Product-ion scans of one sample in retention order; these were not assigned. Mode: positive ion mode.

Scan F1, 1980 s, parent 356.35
# ABUNDANT
338.3324
# LESS ABUNDANT
282.3445, 296.3490, 328.3135, 339.3567
# LOW ABUNDANCE
300.3191

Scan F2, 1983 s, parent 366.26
# ABUNDANT
282.3116, 296.3193, 348.3488, 349.3593
# LESS ABUNDANT
139.1421, 156.0965, 170.1879, 212.2231, 306.0987, 308.3687, 309.2406, 311.2397, 336.3758
# LOW ABUNDANCE
109.1234, 191.2411, 222.1677, 249.2153, 322.3024

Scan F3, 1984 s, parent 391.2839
# ABUNDANT
113.1200, 149.0151, 279.1170
# LESS ABUNDANT
71.0823, 167.0133, 260.9333

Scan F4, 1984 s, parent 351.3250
# ABUNDANT
95.0854, 97.1010, 109.1012, 111.1168, 113.0598, 123.1169, 137.1327, 141.0912, 151.1483, 165.1276, 165.1641, 179.1432, 179.1797, 183.1382, 207.1747, 333.3154, 351.3252
# LESS ABUNDANT
249.2218

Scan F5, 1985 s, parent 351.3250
# ABUNDANT
333.3051
# LESS ABUNDANT
123.1301, 137.1082, 151.1470, 179.1584, 183.2212, 197.1316, 207.1977, 211.1509, 221.1890, 225.1602, 239.1837, 249.2320, 253.2231, 267.2417, 281.2604, 305.3236, 315.3087

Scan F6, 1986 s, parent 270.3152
# ABUNDANT
57.0811, 85.0877, 234.1880, 252.1979, 253.1509
# LESS ABUNDANT
127.1694, 148.9639, 155.1491, 184.1829, 196.2033, 211.1096, 212.1534, 228.1270, 235.1880, 238.1060
# LOW ABUNDANCE
193.1050, 255.2911

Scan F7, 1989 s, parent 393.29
# ABUNDANT
149.0222, 150.0286, 151.0298, 280.1841, 281.1592, 335.3819, 375.3824, 376.2848
# LESS ABUNDANT
109.1051, 114.1431, 123.1025, 167.0354, 168.1570, 249.2552, 263.1765, 279.1395, 351.4084, 357.4168

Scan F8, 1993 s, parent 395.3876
# ABUNDANT
95.0853, 97.1010, 109.1011, 111.1167, 123.1168, 137.1326, 149.1325, 151.1482, 165.1638, 191.1796, 395.3854
# LESS ABUNDANT
121.1013, 125.1325, 127.1118, 135.1170, 193.1952, 233.2265, 377.3763

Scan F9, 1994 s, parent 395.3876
# ABUNDANT
151.1052, 377.3362
# LESS ABUNDANT
97.0876, 109.1405, 123.0878, 137.1076, 149.1413, 179.1491, 191.2341, 193.2392, 233.2764, 253.2704, 267.3179, 293.3442, 335.3387, 339.2607, 351.4350, 359.3625

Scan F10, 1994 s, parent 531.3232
# ABUNDANT
363.1661, 419.1981, 475.2603
# LESS ABUNDANT
292.2021, 307.1094, 512.4206
# LOW ABUNDANCE
213.0314

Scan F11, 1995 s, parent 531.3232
# ABUNDANT
475.2653
# LESS ABUNDANT
419.2282, 513.4629

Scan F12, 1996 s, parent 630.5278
# ABUNDANT
518.4586
# LESS ABUNDANT
341.3395, 342.3201, 475.4355, 476.4444, 517.5914, 519.4559, 612.5753

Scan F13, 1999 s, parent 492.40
# ABUNDANT
474.4739, 475.3459
# LESS ABUNDANT
199.2192, 215.2044, 362.3636, 377.3370, 379.3285, 432.4657, 434.5331, 436.4629, 447.5106, 456.4162, 457.2956, 460.4008, 483.7671, 484.4161
# LOW ABUNDANCE
123.1238, 165.1085

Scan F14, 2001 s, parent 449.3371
# ABUNDANT
431.3800
# LESS ABUNDANT
109.0886, 123.1199, 375.4345, 389.4079, 391.2980, 393.1457, 413.4494
# LOW ABUNDANCE
193.2038, 291.2540

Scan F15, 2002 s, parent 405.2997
# ABUNDANT
85.1152, 99.1296, 113.0741, 127.1324, 141.0976, 149.0386, 247.0947, 261.1550, 275.1234, 289.1754, 387.4604
# LESS ABUNDANT
71.0338, 265.1729, 279.2611, 293.1856, 307.2080, 347.3651, 349.2340

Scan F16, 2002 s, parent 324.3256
# ABUNDANT
324.3266
# LESS ABUNDANT
95.0854, 109.1011, 307.2998
# LOW ABUNDANCE
97.0649, 97.1010, 107.0854, 111.0804, 111.1169, 121.1013, 123.1170, 135.0807, 135.1169, 137.1327, 149.1328, 163.1482, 282.3160, 289.2892

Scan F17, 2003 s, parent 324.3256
# ABUNDANT
257.2439, 289.2599, 307.2856
# LESS ABUNDANT
69.0468, 81.0654, 123.1197, 137.1693, 149.1547, 163.1785, 267.3144, 269.2364, 279.2547, 283.3360, 293.1808
# LOW ABUNDANCE
121.1457, 139.1716, 265.2812, 280.1960

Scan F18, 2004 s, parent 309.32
# ABUNDANT
291.3551
# LESS ABUNDANT
71.0870, 109.1059, 123.1373, 125.0869, 151.1405, 179.1524, 207.2330, 221.2771, 235.2237, 251.2523, 263.1843, 273.3340, 277.2701, 292.2009
# LOW ABUNDANCE
139.1140, 183.2055, 225.1590

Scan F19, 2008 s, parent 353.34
# ABUNDANT
109.1011, 123.1169, 149.1326, 353.3392
# LESS ABUNDANT
95.0853, 97.1010, 107.0854, 111.1167, 121.1012, 125.0961, 125.1323, 135.1168, 137.1328, 151.1482, 167.1431, 191.1800, 317.3204, 335.3328

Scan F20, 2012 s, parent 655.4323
# ABUNDANT
637.3977, 638.2615
# LESS ABUNDANT
297.3193, 311.2617, 529.4377, 567.5471, 579.1531, 595.5985, 597.5975, 647.1646
# LOW ABUNDANCE
279.3079, 389.4743, 455.3772, 543.5593, 599.3444, 619.5168

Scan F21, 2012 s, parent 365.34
# ABUNDANT
95.0853, 97.1010, 109.1012, 111.1167, 113.0596, 121.1009, 123.1168, 137.0963, 137.1327, 151.1482, 155.1069, 320.2946, 347.3305, 365.3425
# LESS ABUNDANT
123.0808, 127.0754, 151.1120, 165.1638

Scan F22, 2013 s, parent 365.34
# ABUNDANT
347.3538
# LESS ABUNDANT
137.0617, 151.1183, 165.1669, 179.1841, 197.2276, 211.2345, 225.1342, 239.2496, 253.3106, 267.2970, 281.3123, 289.3445, 291.2155, 295.1498, 309.3522, 319.3412, 329.3552

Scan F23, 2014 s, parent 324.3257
# ABUNDANT
279.1759, 282.3406, 306.3354, 307.3229
# LESS ABUNDANT
83.1151, 123.1661, 135.0533, 149.1469, 153.1892, 156.1981, 163.1753, 212.2625, 226.2410, 254.2861, 267.3011, 293.3267
# LOW ABUNDANCE
170.2157, 223.2576

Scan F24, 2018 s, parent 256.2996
# ABUNDANT
203.2383, 221.2799, 238.1872, 239.2081
# LESS ABUNDANT
137.1721, 183.0536, 196.1378, 201.1728
# LOW ABUNDANCE
229.1089

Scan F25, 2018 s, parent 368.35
# ABUNDANT
350.3419, 368.3537
# LESS ABUNDANT
282.3157, 298.3105, 310.3104, 323.3318, 326.3419, 340.3574
# LOW ABUNDANCE
106.0863, 109.1010, 123.1169, 270.3161, 322.3460

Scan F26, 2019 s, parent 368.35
# ABUNDANT
340.3840, 350.3959
# LESS ABUNDANT
298.3366, 310.3365, 351.3328
# LOW ABUNDANCE
282.3395

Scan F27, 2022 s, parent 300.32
# ABUNDANT
282.3387, 283.2067
# LESS ABUNDANT
186.1776, 199.0044, 200.1173, 238.3003, 255.2603, 265.2628, 272.2441
# LOW ABUNDANCE
243.2446, 244.1293, 256.2595

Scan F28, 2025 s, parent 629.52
# ABUNDANT
431.3372, 517.3978, 629.5234
# LESS ABUNDANT
475.4002, 543.4621
# LOW ABUNDANCE
363.2746, 461.3357, 487.4001, 614.5005

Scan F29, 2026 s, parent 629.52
# ABUNDANT
517.3989
# LESS ABUNDANT
341.3076, 431.2852, 461.3428, 487.4105, 543.4903

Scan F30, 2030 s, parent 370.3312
# ABUNDANT
352.3654
# LESS ABUNDANT
328.3295, 334.3439, 335.3234

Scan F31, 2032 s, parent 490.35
# ABUNDANT
473.3158
# LESS ABUNDANT
329.2651, 378.3251, 434.3921, 455.3568

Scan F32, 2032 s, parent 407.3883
# ABUNDANT
95.0853, 109.1012, 111.1168, 123.1169, 137.1327, 151.1482
# LESS ABUNDANT
97.1010, 99.0805, 121.1013, 135.1171, 136.9728, 149.1329, 163.1484, 165.1639, 191.1794, 349.3465, 365.3777, 389.3769

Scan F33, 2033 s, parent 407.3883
# ABUNDANT
295.1225, 389.3755
# LESS ABUNDANT
109.1449, 111.1418, 123.1356, 137.1030, 151.1154, 183.0367, 277.0598, 349.3806, 351.3750, 371.4259
# LOW ABUNDANCE
95.0470, 97.0629, 179.1720, 193.1585

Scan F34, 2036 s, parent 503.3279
# ABUNDANT
447.2577, 486.4156
# LESS ABUNDANT
391.2413, 485.5234

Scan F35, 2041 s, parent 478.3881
# ABUNDANT
460.4866, 461.3240
# LESS ABUNDANT
391.3061, 459.3992

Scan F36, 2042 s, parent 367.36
# ABUNDANT
349.3039
# LESS ABUNDANT
97.0641, 109.1049, 111.1486, 123.0982, 137.0823, 149.1778, 151.1275, 177.1183, 191.2392, 291.3176, 309.3150, 311.1775
# LOW ABUNDANCE
125.1422, 205.2552, 255.2278, 350.3467

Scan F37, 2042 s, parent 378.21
# ABUNDANT
99.0437, 123.1172, 150.0858, 152.8101, 152.9356, 165.1968, 202.7962, 360.3296

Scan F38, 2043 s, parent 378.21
# ABUNDANT
360.3487, 361.1997
# LESS ABUNDANT
99.0022, 113.0851, 115.0975, 125.1535, 136.1662, 137.1640, 141.0559, 151.1398, 157.0957, 248.1508, 282.3340, 319.3732, 322.1668, 332.3762, 336.3940, 343.4186

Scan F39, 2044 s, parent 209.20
# ABUNDANT
148.9905, 167.0476, 191.1484
# LESS ABUNDANT
139.1466
# LOW ABUNDANCE
182.2298

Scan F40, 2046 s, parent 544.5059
# ABUNDANT
405.3729, 432.3824
# LESS ABUNDANT
140.0359, 431.4676, 433.3869, 488.3116, 489.3828, 501.4789, 526.4303, 527.4441
# LOW ABUNDANCE
406.3419

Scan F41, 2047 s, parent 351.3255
# ABUNDANT
95.0854, 97.1011, 109.1012, 111.1168, 113.0598, 123.1170, 137.1328, 141.0912, 151.1484, 165.1275, 165.1641, 179.1435, 179.1798, 183.1383, 207.1746, 249.2217, 333.3157, 351.3249

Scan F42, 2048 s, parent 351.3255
# ABUNDANT
333.3195
# LESS ABUNDANT
123.1043, 137.0947, 165.1498, 179.1462, 183.1009, 197.1562, 211.1904, 221.2172, 225.1507, 239.1553, 249.1950, 253.1844, 267.2512, 281.2459, 295.2493, 305.3084, 315.3138

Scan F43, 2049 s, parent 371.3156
# ABUNDANT
129.0471, 147.0277, 242.1818, 259.1990, 260.2042
# LESS ABUNDANT
111.0494, 130.0485, 148.0809, 241.1747, 354.4265, 355.3718

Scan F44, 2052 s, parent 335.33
# ABUNDANT
335.3340
# LESS ABUNDANT
95.0853, 97.1010, 109.1012, 111.1167, 121.1013, 123.1169, 125.0962, 137.1327, 149.1329, 167.1434, 191.1800, 317.3213
# LOW ABUNDANCE
97.0647, 107.0853, 151.1483, 163.1482, 177.1640

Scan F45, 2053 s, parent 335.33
# ABUNDANT
167.1400, 191.2303, 317.3604
# LESS ABUNDANT
95.1081, 109.1496, 111.0992, 121.1546, 123.1402, 151.1710, 163.1553, 165.1313, 209.2425
# LOW ABUNDANCE
135.1600, 139.1776, 153.1933, 179.1990, 195.2341, 223.2226

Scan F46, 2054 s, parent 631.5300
# ABUNDANT
518.4023, 631.5317
# LESS ABUNDANT
432.3399, 476.4044, 519.4052
# LOW ABUNDANCE
363.2745, 364.2784, 431.3370, 433.3430, 475.3997, 477.4077, 488.4026, 517.3973, 544.4656, 545.4684, 558.4830, 615.5054

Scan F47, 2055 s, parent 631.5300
# ABUNDANT
518.5150, 519.4343
# LESS ABUNDANT
431.3988, 432.3978, 433.3836, 476.4881, 488.4833, 544.5345, 545.5341
# LOW ABUNDANCE
475.4890

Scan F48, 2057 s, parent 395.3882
# ABUNDANT
95.0854, 97.1011, 109.1012, 111.1169, 123.1170, 137.1327, 149.1328, 151.1484, 165.1643, 191.1801
# LESS ABUNDANT
121.1011, 125.1328, 127.1119, 135.1169, 163.1485, 177.1642, 377.3784, 395.3871

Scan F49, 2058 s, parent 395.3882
# ABUNDANT
377.4348
# LESS ABUNDANT
97.1169, 109.1099, 111.0889, 123.1026, 125.1131, 137.1588, 149.1718, 151.1239, 177.2289, 179.1960, 191.2168, 233.2832, 335.4158, 359.3956, 376.8201, 378.3992
# LOW ABUNDANCE
307.2983

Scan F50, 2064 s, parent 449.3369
# ABUNDANT
431.4311
# LESS ABUNDANT
123.0493, 151.1631, 371.2118, 389.4412, 391.4657, 393.3245, 403.4358, 413.5036, 430.7811, 432.4063
# LOW ABUNDANCE
165.1891, 347.3522, 375.3618

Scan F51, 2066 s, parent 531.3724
# ABUNDANT
475.3230, 513.3985
# LESS ABUNDANT
419.3783, 457.3290, 473.4901, 474.4311, 486.4850, 514.3445
# LOW ABUNDANCE
264.3120, 325.2874, 403.4010

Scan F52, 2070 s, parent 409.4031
# ABUNDANT
391.4055
# LESS ABUNDANT
95.1117, 109.1199, 123.1438, 137.1125, 165.1587, 179.1385, 349.3781, 353.2818, 373.4334
# LOW ABUNDANCE
139.1741

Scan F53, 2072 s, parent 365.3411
# ABUNDANT
95.0853, 97.1010, 109.1012, 111.1168, 113.0597, 123.0805, 123.1169, 127.0754, 137.0963, 137.1327, 151.1482, 155.1069, 165.1640, 347.3311, 365.3403
# LESS ABUNDANT
151.1121, 179.1437, 179.1799

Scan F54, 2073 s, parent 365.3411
# ABUNDANT
281.2357, 319.3655, 347.3896
# LESS ABUNDANT
123.0943, 137.1375, 151.1256, 179.1726, 183.1693, 193.2252, 197.1594, 225.2006, 239.2194, 253.2351, 267.2714, 291.2862, 295.2890, 309.2873, 329.3818

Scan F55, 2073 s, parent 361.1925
# ABUNDANT
305.1306, 361.1933
# LESS ABUNDANT
249.0679

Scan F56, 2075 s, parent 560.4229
# ABUNDANT
473.3422, 504.3567, 514.4650, 515.4285, 541.7276, 542.5165, 543.3630
# LESS ABUNDANT
205.0569, 297.2486, 413.3985, 417.2612, 474.2832, 480.5125, 483.4810, 502.4740, 503.4391, 518.3728, 525.3862

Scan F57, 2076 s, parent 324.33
# ABUNDANT
279.1295, 282.2977, 289.3561, 306.3217, 307.2822
# LESS ABUNDANT
86.0490, 109.1339, 111.1295, 123.0167, 125.1457, 137.1767, 149.1891, 198.1607, 212.2719, 240.2287, 254.3188, 268.3098, 293.2382

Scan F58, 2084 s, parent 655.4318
# ABUNDANT
543.4900, 599.4979, 637.9368, 638.5812
# LESS ABUNDANT
265.3114, 337.2933, 371.3017, 373.4556, 449.3365, 493.7744, 528.7936, 529.5707, 531.5570, 537.5551, 553.4101, 563.5940, 595.6027, 597.5715

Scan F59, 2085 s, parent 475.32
# ABUNDANT
418.2956, 419.2421
# LESS ABUNDANT
362.1968, 363.2175, 417.2992

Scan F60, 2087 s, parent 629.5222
# ABUNDANT
517.3976, 629.5233
# LESS ABUNDANT
431.3368, 475.3998, 543.4619
# LOW ABUNDANCE
363.2745, 461.3354, 487.3999, 614.4997

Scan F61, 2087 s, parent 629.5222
# ABUNDANT
517.3945
# LESS ABUNDANT
431.3116, 461.3377, 487.3825, 543.4725

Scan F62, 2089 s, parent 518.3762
# ABUNDANT
361.1931, 417.2556, 473.3180
# LESS ABUNDANT
431.3365, 432.3398
# LOW ABUNDANCE
364.2783

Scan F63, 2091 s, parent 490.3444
# ABUNDANT
187.8684, 195.0743, 361.1746, 378.2983, 434.3283, 434.5224

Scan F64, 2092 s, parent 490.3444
# ABUNDANT
472.4299, 473.3298
# LESS ABUNDANT
151.1830, 329.2567, 378.3667, 434.3875, 455.3607
# LOW ABUNDANCE
430.3943

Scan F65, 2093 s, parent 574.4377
# ABUNDANT
227.2869, 461.2766, 473.3539, 529.4698, 539.5162, 555.6708, 556.5380, 557.4891
# LESS ABUNDANT
256.0887, 462.4586, 472.0015, 514.6625, 515.5679, 516.5883, 517.5932, 523.2725, 538.6473, 565.6416

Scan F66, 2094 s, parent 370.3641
# ABUNDANT
352.3681
# LESS ABUNDANT
314.2308, 324.3441, 325.3368, 334.3041, 335.3929, 353.2697

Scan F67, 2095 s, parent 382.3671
# ABUNDANT
354.3633, 364.3167
# LESS ABUNDANT
323.3894, 340.3677, 352.3980, 355.0178, 365.3558

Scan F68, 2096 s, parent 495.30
# ABUNDANT
477.5203
# LESS ABUNDANT
421.3429, 435.4300, 439.3424, 478.5018
# LOW ABUNDANCE
449.4195, 459.4777, 476.4902

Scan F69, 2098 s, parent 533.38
# ABUNDANT
474.3338, 475.4965, 515.4306
# LESS ABUNDANT
433.2641, 445.5049, 459.4098, 473.3359, 477.4051, 491.4635, 497.4396, 516.2062, 525.0957
# LOW ABUNDANCE
487.5883, 489.5760

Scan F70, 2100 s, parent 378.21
# ABUNDANT
90.0154, 92.1073, 99.0442, 109.1011, 123.1155, 148.0921, 150.0914, 154.0848, 195.1364, 210.1732, 240.0767, 308.0395, 350.3462, 360.3275, 363.3352, 374.2518

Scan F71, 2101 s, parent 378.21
# ABUNDANT
360.3030, 361.2026
# LESS ABUNDANT
95.1297, 101.0611, 123.1466, 141.1219, 157.1144, 166.8398, 177.0240, 195.1672, 224.2230, 276.3184, 311.2191, 320.2619, 346.3236, 350.3610, 359.3856, 363.3755

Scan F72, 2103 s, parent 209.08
# ABUNDANT
149.0261, 167.0579, 191.0710
# LOW ABUNDANCE
139.1700

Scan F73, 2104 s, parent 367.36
# ABUNDANT
331.3427, 349.3575
# LESS ABUNDANT
95.1074, 97.1002, 109.1489, 123.1098, 125.0838, 137.0899, 149.0882, 163.1108, 181.1661, 191.1724, 205.1801, 293.2218, 309.2716, 311.3716, 350.4312
# LOW ABUNDANCE
307.3279

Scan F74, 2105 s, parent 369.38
# ABUNDANT
324.4016, 351.4028
# LESS ABUNDANT
309.2791, 310.3799
# LOW ABUNDANCE
313.0701

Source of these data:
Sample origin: Homo sapiens
Acquired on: LTQ Orbitrap Velos
Run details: time: 36 h; treatment: mock infection; extract: MPLEx chloroform phase (lipids); material: primary human microvascular endothelial cells; method: lipidomics, positive mode, HSS T3 column, LTQ Orbitrap Velos
Study: Primary human microvascular endothelial cells lipidome response to an icMERS (GNPS)
Keywords: omics, lipidomics, MERS-CoV
Accession: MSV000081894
